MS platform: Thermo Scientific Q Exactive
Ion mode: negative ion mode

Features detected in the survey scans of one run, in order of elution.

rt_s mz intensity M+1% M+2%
546 147.102 9.2e4 - -
546 171.102 9.1e4 - -
546 123.946 8.7e4 - -
546 223.033 6.7e4 - -
546 126.056 3.9e4 - -
548 95.025 2.3e5 - -
548 248.054 1.2e5 - -
548 123.858 8.6e4 - -
548 205.867 8.5e4 - -
548 256.006 8.3e4 - -
548 262.022 6.3e4 - -
548 328.077 5.7e4 - -
548 105.960 4.3e4 - -
548 467.110 3.7e4 - -
548 80.916 3.7e4 - -
548 227.004 3.7e4 - -
548 238.004 3.6e4 - -
549 122.033 1.8e5 - -
549 280.050 1.0e5 - -
549 207.077 7.1e4 - -
549 137.024 7.0e4 - -
549 273.972 3.8e4 - -
551 189.070 3.4e5 9 -
551 218.006 1.4e5 - -
551 204.099 9.2e4 - -
551 140.963 8.4e4 - -
551 190.051 5.1e4 - -
552 267.094 3.9e5 - -
552 216.051 1.4e5 - -
552 201.124 1.4e5 - -
552 210.040 6.1e4 - -
552 332.011 5.4e4 - -
552 240.075 5.3e4 - -
552 216.087 4.0e4 - -
554 286.067 1.0e5 - -
554 238.039 9.4e4 - -
554 105.955 4.9e4 - -
554 307.112 3.8e4 - -
555 164.036 6.9e4 - -
555 235.061 4.3e4 - -
556 88.040 3.6e5 - -
556 138.019 3.2e5 7 -
556 127.001 7.5e4 - -
556 362.053 4.6e4 - -
558 276.062 3.6e5 9 31
558 218.006 2.1e5 21 -
558 112.985 1.4e5 - -
558 298.044 6.1e4 - -
558 405.164 4.6e4 - -
558 385.072 4.5e4 - -
558 299.006 4.4e4 - -
558 90.010 3.9e4 - -
558 392.068 3.8e4 - -
558 89.035 3.7e4 - -
559 303.081 3.3e5 12 -
559 318.028 1.5e5 - -
559 445.199 1.5e5 - -
559 240.085 9.8e4 - -
559 459.195 7.5e4 - -
559 364.124 7.0e4 - -
559 388.183 6.6e4 - -
559 322.088 5.2e4 - -
559 361.039 4.6e4 - -
559 282.096 4.6e4 - -
561 105.989 4.0e5 - -
561 300.106 2.7e5 14 -
561 334.020 4.8e4 - -
561 218.999 4.0e4 - -
561 217.105 3.7e4 - -
562 181.073 2.8e5 - -
562 260.083 1.4e5 - -
562 123.988 6.1e4 - -
562 223.020 5.8e4 - -
562 444.203 4.2e4 - -
562 382.109 3.7e4 - -
562 316.071 3.7e4 - -
563 233.064 1.2e5 - -
563 242.151 9.5e4 - -
563 213.186 5.9e4 - -
563 158.126 5.2e4 - -
563 512.285 3.6e4 - -
565 321.080 1.1e5 - -
565 85.029 7.4e4 - -
565 135.050 5.2e4 - -
565 147.085 5.1e4 - -
565 393.134 4.0e4 - -
566 317.148 1.5e5 - -
566 219.077 1.2e5 - -
566 242.078 1.2e5 - -
566 138.860 4.8e4 - -
566 384.115 4.4e4 - -
568 117.019 2.6e5 - -
568 113.061 2.0e5 - -
568 224.803 1.9e5 - -
568 173.004 1.7e5 - -
568 87.009 1.5e5 - -
568 120.016 1.3e5 - -
568 377.122 1.3e5 - -
568 244.099 1.2e5 - -
568 382.116 1.0e5 - -
568 346.015 9.3e4 - -
568 171.831 9.3e4 - -
568 295.166 9.0e4 - -
568 264.031 7.9e4 - -
568 311.043 6.1e4 - -
568 285.156 5.9e4 - -
568 99.045 5.9e4 - -
568 219.019 5.7e4 - -
569 322.077 4.0e5 13 -
569 283.264 3.1e5 20 -
569 219.100 2.7e5 8 -
569 250.111 1.8e5 - -
569 430.223 1.7e5 - -
569 95.980 1.3e5 - -
569 221.154 1.1e5 - -
569 162.056 8.9e4 - -
569 299.137 7.9e4 - -
569 371.179 7.9e4 - -
569 409.147 7.5e4 - -
569 414.246 5.8e4 - -
570 359.150 3.4e5 - -
570 188.046 3.2e5 6 41
570 170.079 2.6e5 - -
570 194.045 2.4e5 - -
570 169.833 1.8e5 - -
570 343.172 1.7e5 - -
570 306.049 1.6e5 - -
570 228.064 1.4e5 - -
570 252.083 1.2e5 - -
570 121.014 1.1e5 - -
570 227.074 9.6e4 - -
570 110.036 9.2e4 - -
570 365.166 8.4e4 - -
570 122.024 7.7e4 - -
570 335.105 5.1e4 - -
570 127.040 4.7e4 - -
570 181.034 4.4e4 - -
572 167.836 1.8e5 - -
572 317.139 1.7e5 - -
572 216.830 1.6e5 - -
572 214.069 1.1e5 - -
572 289.079 1.1e5 - -
572 227.201 8.7e4 - -
572 166.063 8.3e4 - -
572 127.076 5.9e4 - -
572 72.009 5.5e4 - -
573 76.970 2.3e5 - -
573 323.156 7.7e4 - -
573 227.793 7.5e4 - -
573 158.082 6.2e4 - -
573 163.040 5.9e4 - -
573 308.044 5.4e4 - -
575 92.928 3.8e5 - -
575 225.795 2.7e5 - -
575 222.021 8.2e4 - -
575 180.037 6.3e4 - -
575 74.961 5.8e4 - -
575 273.100 4.8e4 - -
575 360.153 4.8e4 - -
575 115.007 4.3e4 - -
575 228.038 4.0e4 - -
575 159.869 3.9e4 - -
575 211.134 3.9e4 - -
576 253.032 2.5e5 - -
576 221.093 2.3e5 - -
576 204.055 2.1e5 - -
576 203.868 1.0e5 - -
576 256.236 9.8e4 - -
576 141.070 8.3e4 - -
576 294.093 7.6e4 - -
576 205.867 7.5e4 - -
576 123.946 7.0e4 - -
576 132.045 5.9e4 - -
576 352.213 5.1e4 - -
576 441.152 5.1e4 - -
576 309.170 4.8e4 - -
576 512.225 4.0e4 - -
576 95.010 3.7e4 - -
577 148.906 1.6e5 - -
577 267.090 6.4e4 - -
577 399.142 6.2e4 - -
577 185.082 4.1e4 - -
579 101.061 2.7e5 - -
579 87.020 1.3e5 - -
579 96.977 7.4e4 - -
580 164.139 5.7e4 - -
582 153.922 4.3e4 - -
582 99.020 3.8e4 - -
583 158.939 1.2e5 - -
584 139.015 8.5e4 - -
586 122.024 5.5e4 - -
587 232.068 2.7e5 - -
587 109.040 2.5e5 8 -
587 213.015 4.6e4 - -
587 194.955 4.6e4 - -
587 191.034 4.2e4 - -
589 235.072 1.5e5 - -
589 236.992 6.9e4 - -
589 139.087 5.9e4 - -
589 125.855 4.0e4 - -
589 359.014 3.6e4 - -
590 140.963 1.1e5 - -
590 256.995 1.1e5 - -
590 85.999 1.0e5 - -
590 232.979 1.0e5 - -
590 190.026 8.4e4 - -
590 176.981 7.7e4 - -
590 174.056 6.3e4 - -
590 193.910 5.1e4 - -
590 174.954 3.7e4 - -
592 116.972 2.4e5 - -
592 192.958 1.6e5 - -
592 148.906 1.2e5 - -
592 219.077 9.1e4 - -
592 283.028 7.6e4 - -
592 123.989 7.3e4 - -
592 240.964 5.8e4 - -
592 221.030 5.3e4 - -
592 278.000 5.2e4 - -
592 173.957 5.0e4 - -
592 381.009 4.3e4 - -
592 232.951 3.7e4 - -
593 156.990 3.3e5 - -
593 135.971 2.9e5 - -
593 154.947 2.9e5 - -
593 196.994 2.2e5 - -
593 124.984 9.1e4 - -
593 200.023 8.5e4 - -
593 189.041 7.9e4 - -
593 216.901 7.6e4 - -
593 137.024 6.8e4 - -
593 374.992 5.6e4 - -
593 183.069 5.4e4 - -
593 145.040 4.1e4 - -
594 196.025 1.5e5 - -
594 77.015 1.2e5 - -
594 114.019 8.4e4 - -
594 190.051 6.1e4 - -
594 176.983 4.2e4 - -
594 123.020 4.2e4 - -
594 204.970 4.2e4 - -
594 209.154 4.1e4 - -
594 250.981 3.7e4 - -
596 224.165 4.0e5 15 -
596 131.138 1.5e5 - -
596 123.048 1.3e5 - -
596 120.020 9.2e4 - -
596 99.009 7.8e4 - -
596 105.979 5.3e4 - -
596 159.066 4.4e4 - -
596 180.926 3.9e4 - -
596 168.030 3.7e4 - -
597 168.066 2.9e5 - -
597 162.019 5.7e4 - -
597 96.922 4.5e4 - -
599 131.138 3.5e5 - -
599 116.035 3.3e5 - -
599 130.108 1.7e5 - -
599 130.066 1.5e5 - -
599 286.088 1.4e5 - -
599 215.065 1.3e5 - -
599 130.114 1.1e5 - -
599 90.019 9.1e4 - -
599 273.099 8.0e4 - -
599 101.981 6.3e4 - -
599 304.052 4.5e4 - -
600 343.172 3.0e5 11 9
600 188.046 2.5e5 - -
600 233.056 2.0e5 - -
600 306.049 1.5e5 - -
600 338.164 1.3e5 - -
600 150.056 1.2e5 - -
600 222.021 8.7e4 - -
600 365.166 8.2e4 - -
600 355.093 7.5e4 - -
600 314.155 7.4e4 - -
600 264.032 7.3e4 - -
600 157.871 6.6e4 - -
600 254.143 6.0e4 - -
600 192.104 5.8e4 - -
600 512.226 5.7e4 - -
600 227.057 5.7e4 - -
600 141.030 5.0e4 - -
600 125.945 4.8e4 - -
600 470.215 4.7e4 - -
600 234.088 4.6e4 - -
600 186.077 4.6e4 - -
600 187.107 4.5e4 - -
601 219.020 3.7e5 - -
601 317.139 3.0e5 - -
601 92.928 3.0e5 - -
601 224.803 2.3e5 - -
601 430.223 2.1e5 26 -
601 167.836 2.0e5 - -
601 336.148 2.0e5 - -
601 148.906 2.0e5 - -
601 169.833 1.6e5 - -
601 227.075 1.6e5 17 -
601 269.121 1.4e5 - -
601 103.956 1.3e5 - -
601 377.122 1.2e5 - -
601 414.246 1.1e5 - -
601 138.860 1.0e5 - -
601 399.142 9.4e4 - -
601 265.074 8.8e4 - -
601 227.985 8.6e4 - -
601 441.153 8.5e4 - -
601 85.029 8.3e4 - -
601 425.175 6.6e4 - -
601 382.117 6.3e4 - -
601 323.156 5.9e4 - -
601 144.066 5.0e4 - -
601 112.999 4.8e4 - -
601 170.082 4.7e4 - -
603 221.018 1.6e5 - -
603 223.798 1.5e5 - -
603 228.064 1.3e5 - -
603 214.069 1.1e5 - -
603 221.154 1.1e5 - -
603 299.137 9.7e4 - -
603 294.093 9.1e4 - -
603 122.025 8.5e4 - -
603 190.042 7.9e4 - -
603 118.969 7.4e4 - -
603 180.041 7.0e4 - -
603 251.111 6.8e4 - -
603 423.286 6.3e4 - -
603 171.832 6.0e4 - -
603 335.105 4.7e4 - -
603 446.065 4.5e4 - -
604 204.055 2.7e5 - -
604 155.874 2.6e5 - -
604 170.079 2.5e5 - -
604 285.157 2.4e5 - -
604 131.042 2.2e5 - -
604 226.801 1.2e5 - -
604 225.795 1.0e5 - -
604 252.083 9.8e4 - -
604 229.983 7.0e4 - -
604 248.054 6.6e4 - -
604 203.869 5.5e4 - -
604 126.056 5.3e4 - -
604 115.939 4.8e4 - -
606 246.066 3.6e5 12 -
606 117.019 3.5e5 - -
606 212.834 2.8e5 - -
606 214.833 2.7e5 - -
606 149.944 2.2e5 - -
606 221.800 1.7e5 - -
606 130.072 1.6e5 - -
606 136.861 1.5e5 - -
606 236.105 1.3e5 - -
606 370.079 1.1e5 - -
606 157.872 9.9e4 - -
606 130.110 8.4e4 - -
606 137.035 8.3e4 - -
606 155.027 8.3e4 - -
606 108.937 6.9e4 - -
606 129.928 6.9e4 - -
606 304.024 6.7e4 - -
606 131.071 5.9e4 - -
606 102.056 5.4e4 - -
606 308.044 4.7e4 - -
606 227.059 4.6e4 - -
607 328.069 1.0e5 - -
607 130.112 9.6e4 - -
607 123.858 9.5e4 - -
607 215.014 9.3e4 - -
607 120.020 9.0e4 - -
607 130.061 8.4e4 - -
607 130.118 7.8e4 - -
607 100.004 7.4e4 - -
607 85.029 7.3e4 - -
607 274.096 6.6e4 - -
607 130.127 5.0e4 - -
607 118.004 4.9e4 - -
607 138.987 4.7e4 - -
607 309.170 4.1e4 - -
607 216.051 4.1e4 - -
607 195.933 4.0e4 - -
607 116.043 3.6e4 - -
608 146.046 1.6e5 - -
608 214.083 6.1e4 - -
608 171.957 4.5e4 - -
608 273.102 3.8e4 - -
610 74.024 9.3e4 - -
610 354.102 6.6e4 - -
610 112.040 6.3e4 - -
610 102.019 5.3e4 - -
610 167.071 5.1e4 - -
610 312.037 4.9e4 - -
611 90.971 2.0e5 - -
611 77.015 2.0e5 - -
611 141.070 1.1e5 - -
611 151.040 8.1e4 - -
611 217.105 6.9e4 - -
611 84.009 4.7e4 - -
611 113.035 4.2e4 - -
613 128.072 2.8e5 - -
613 150.948 9.0e4 - -
